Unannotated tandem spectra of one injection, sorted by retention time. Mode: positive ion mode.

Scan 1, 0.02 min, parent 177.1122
{61.029, 999}, {89.060, 521}, {107.053, 44}, {149.024, 569}, {149.044, 61}, {167.055, 216}, {169.035, 107}

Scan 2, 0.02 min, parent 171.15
{55.055, 143}, {69.071, 71}, {72.045, 669}, {83.086, 169}, {89.072, 613}, {171.149, 999}

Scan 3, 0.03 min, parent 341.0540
{73.048, 467}, {91.058, 999}, {268.979, 253}, {285.010, 300}, {341.055, 490}

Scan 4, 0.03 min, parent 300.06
{71.084, 44}, {73.048, 234}, {74.047, 62}, {74.051, 49}, {91.058, 485}, {92.057, 200}, {93.055, 153}, {226.043, 63}, {228.041, 164}, {230.020, 70}, {267.999, 92}, {268.996, 161}, {269.997, 999}, {284.053, 347}, {285.028, 60}, {286.029, 693}, {288.007, 66}, {300.061, 757}

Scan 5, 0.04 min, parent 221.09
{73.048, 441}, {91.058, 999}, {137.097, 54}, {149.044, 98}, {167.056, 378}, {169.035, 215}, {181.071, 242}, {193.159, 69}, {195.087, 128}

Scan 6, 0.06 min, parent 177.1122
{61.029, 999}, {89.060, 481}, {149.024, 453}, {149.045, 50}, {167.056, 231}, {169.035, 123}

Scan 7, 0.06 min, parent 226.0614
{64.003, 27}, {91.058, 57}, {188.901, 30}, {197.856, 26}, {210.012, 58}, {210.031, 51}, {212.009, 383}, {226.063, 999}

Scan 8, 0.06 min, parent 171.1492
{55.055, 124}, {69.071, 56}, {72.045, 560}, {83.086, 130}, {89.072, 531}, {171.149, 999}

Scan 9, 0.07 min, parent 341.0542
{73.048, 381}, {91.058, 999}, {268.979, 224}, {285.010, 280}, {341.055, 481}

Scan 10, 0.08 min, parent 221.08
{57.071, 56}, {73.048, 490}, {91.058, 999}, {149.045, 145}, {167.055, 376}, {169.035, 307}, {181.071, 272}, {195.086, 132}

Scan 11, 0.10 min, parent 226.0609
{69.011, 30}, {91.058, 65}, {92.057, 46}, {93.055, 49}, {196.879, 28}, {210.012, 62}, {210.030, 47}, {212.010, 313}, {226.063, 999}

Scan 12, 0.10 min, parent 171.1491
{55.055, 142}, {69.071, 57}, {72.045, 613}, {83.086, 188}, {89.072, 651}, {171.149, 999}

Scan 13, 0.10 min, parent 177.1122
{61.029, 999}, {89.060, 596}, {149.024, 484}, {149.044, 69}, {167.056, 245}, {169.035, 102}

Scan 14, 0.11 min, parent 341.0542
{73.048, 384}, {91.058, 999}, {268.978, 184}, {285.010, 377}, {341.054, 451}

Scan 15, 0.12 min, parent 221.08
{57.071, 65}, {73.048, 468}, {91.058, 999}, {149.045, 131}, {151.024, 48}, {167.056, 363}, {169.035, 252}, {181.071, 192}, {195.086, 128}

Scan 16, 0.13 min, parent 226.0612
{73.048, 30}, {91.058, 37}, {115.039, 29}, {135.936, 35}, {210.030, 59}, {212.009, 241}, {226.063, 999}

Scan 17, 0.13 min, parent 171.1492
{55.055, 110}, {69.071, 30}, {72.045, 554}, {83.086, 179}, {89.072, 628}, {171.149, 999}

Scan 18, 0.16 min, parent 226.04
{73.047, 25}, {81.899, 19}, {91.058, 23}, {104.120, 18}, {125.157, 17}, {210.012, 72}, {210.030, 72}, {211.009, 80}, {212.010, 191}, {226.043, 999}

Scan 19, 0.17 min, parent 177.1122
{61.029, 999}, {89.060, 490}, {149.024, 630}, {149.045, 42}, {167.056, 307}, {169.035, 122}

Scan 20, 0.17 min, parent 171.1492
{55.055, 121}, {69.071, 71}, {72.045, 586}, {83.086, 171}, {89.072, 604}, {171.149, 999}

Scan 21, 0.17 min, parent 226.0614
{59.984, 28}, {72.997, 27}, {73.047, 43}, {74.047, 40}, {75.045, 27}, {76.037, 26}, {91.058, 39}, {210.013, 48}, {210.032, 125}, {212.008, 334}, {226.063, 999}

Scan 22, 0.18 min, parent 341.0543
{73.048, 429}, {91.058, 999}, {268.979, 193}, {285.010, 360}, {324.988, 56}, {341.054, 369}

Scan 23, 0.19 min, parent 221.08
{73.048, 472}, {91.058, 999}, {149.045, 87}, {167.056, 342}, {169.035, 306}, {181.071, 208}, {193.159, 72}, {195.088, 124}

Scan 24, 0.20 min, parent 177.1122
{61.029, 999}, {89.060, 502}, {149.023, 582}, {149.045, 47}, {167.056, 221}, {169.035, 109}

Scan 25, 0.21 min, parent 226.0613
{65.934, 241}, {65.938, 199}, {73.047, 86}, {198.932, 47}, {210.013, 71}, {210.032, 208}, {211.010, 54}, {212.010, 329}, {226.063, 999}

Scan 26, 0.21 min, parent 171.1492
{53.940, 195}, {55.055, 82}, {65.980, 51}, {69.935, 27}, {70.943, 79}, {71.950, 29}, {72.045, 471}, {83.086, 133}, {86.974, 38}, {88.953, 76}, {89.072, 584}, {103.940, 81}, {111.969, 36}, {121.950, 74}, {126.956, 270}, {144.966, 185}, {147.966, 43}, {165.977, 28}, {171.149, 999}

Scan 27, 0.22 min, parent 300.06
{55.935, 28}, {66.049, 194}, {67.983, 25}, {73.048, 110}, {74.047, 39}, {91.058, 150}, {92.057, 30}, {93.055, 32}, {228.041, 30}, {267.999, 135}, {268.997, 42}, {269.997, 291}, {276.871, 28}, {282.053, 53}, {284.029, 108}, {284.055, 38}, {286.027, 178}, {294.884, 30}, {300.062, 999}

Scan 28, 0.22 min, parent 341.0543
{73.048, 479}, {91.058, 999}, {268.979, 256}, {285.010, 370}, {303.020, 44}, {341.055, 478}

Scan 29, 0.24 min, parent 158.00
{70.066, 92}, {78.998, 115}, {97.008, 461}, {106.992, 284}, {112.012, 45}, {112.087, 128}, {125.003, 999}, {139.018, 46}, {140.006, 51}

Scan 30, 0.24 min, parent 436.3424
{53.940, 85}, {57.071, 67}, {70.943, 145}, {71.086, 211}, {88.953, 201}, {143.971, 59}, {147.966, 145}, {149.024, 999}, {159.966, 78}, {167.034, 80}, {189.978, 55}, {203.957, 54}, {217.972, 152}, {279.161, 85}, {391.285, 291}, {391.987, 544}

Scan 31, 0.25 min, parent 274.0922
{68.050, 55}, {81.034, 64}, {84.045, 421}, {97.029, 873}, {109.029, 128}, {114.055, 122}, {127.039, 72}, {130.050, 999}, {142.050, 173}, {154.050, 109}, {164.071, 128}, {192.066, 160}, {226.071, 322}, {238.071, 786}, {256.082, 447}, {274.092, 203}

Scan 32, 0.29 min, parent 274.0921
{68.050, 48}, {81.034, 72}, {84.045, 410}, {97.029, 812}, {109.029, 147}, {114.055, 121}, {127.039, 62}, {130.050, 999}, {142.050, 163}, {154.050, 81}, {164.071, 113}, {192.066, 150}, {226.071, 314}, {238.071, 822}, {256.082, 487}, {274.092, 187}

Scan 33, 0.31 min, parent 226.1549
{70.066, 230}, {84.081, 176}, {125.071, 340}, {130.050, 54}, {154.074, 66}, {181.133, 55}, {209.129, 999}, {226.155, 943}

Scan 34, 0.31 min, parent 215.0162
{66.889, 37}, {70.066, 673}, {215.016, 999}

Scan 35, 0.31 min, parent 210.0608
{68.998, 139}, {84.081, 61}, {86.097, 62}, {111.008, 117}, {116.967, 45}, {129.018, 999}, {129.102, 42}, {139.003, 279}, {147.029, 772}, {157.013, 602}, {158.977, 60}, {175.024, 377}, {193.035, 62}

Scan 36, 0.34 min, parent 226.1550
{70.066, 226}, {84.081, 165}, {125.071, 342}, {154.074, 80}, {181.134, 52}, {209.129, 999}, {226.155, 942}

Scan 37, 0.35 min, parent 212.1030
{70.066, 117}, {125.071, 462}, {138.103, 57}, {153.066, 88}, {166.098, 284}, {195.077, 999}, {212.103, 804}

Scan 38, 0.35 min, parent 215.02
{70.066, 999}, {72.082, 49}, {86.097, 41}, {215.016, 415}

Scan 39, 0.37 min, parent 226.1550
{70.066, 239}, {84.081, 175}, {125.071, 343}, {154.074, 86}, {181.134, 58}, {209.128, 973}, {226.155, 999}

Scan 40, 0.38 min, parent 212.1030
{70.066, 108}, {84.081, 21}, {120.081, 21}, {121.076, 17}, {125.071, 189}, {138.103, 96}, {153.066, 29}, {166.098, 396}, {184.108, 41}, {195.076, 363}, {212.103, 999}

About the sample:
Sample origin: Penicillium viridicatum
Acquired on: Q Exactive Plus
Preparation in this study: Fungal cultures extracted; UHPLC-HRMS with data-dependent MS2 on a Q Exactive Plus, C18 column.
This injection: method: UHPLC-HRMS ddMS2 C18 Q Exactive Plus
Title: environmental fungi dataset 01
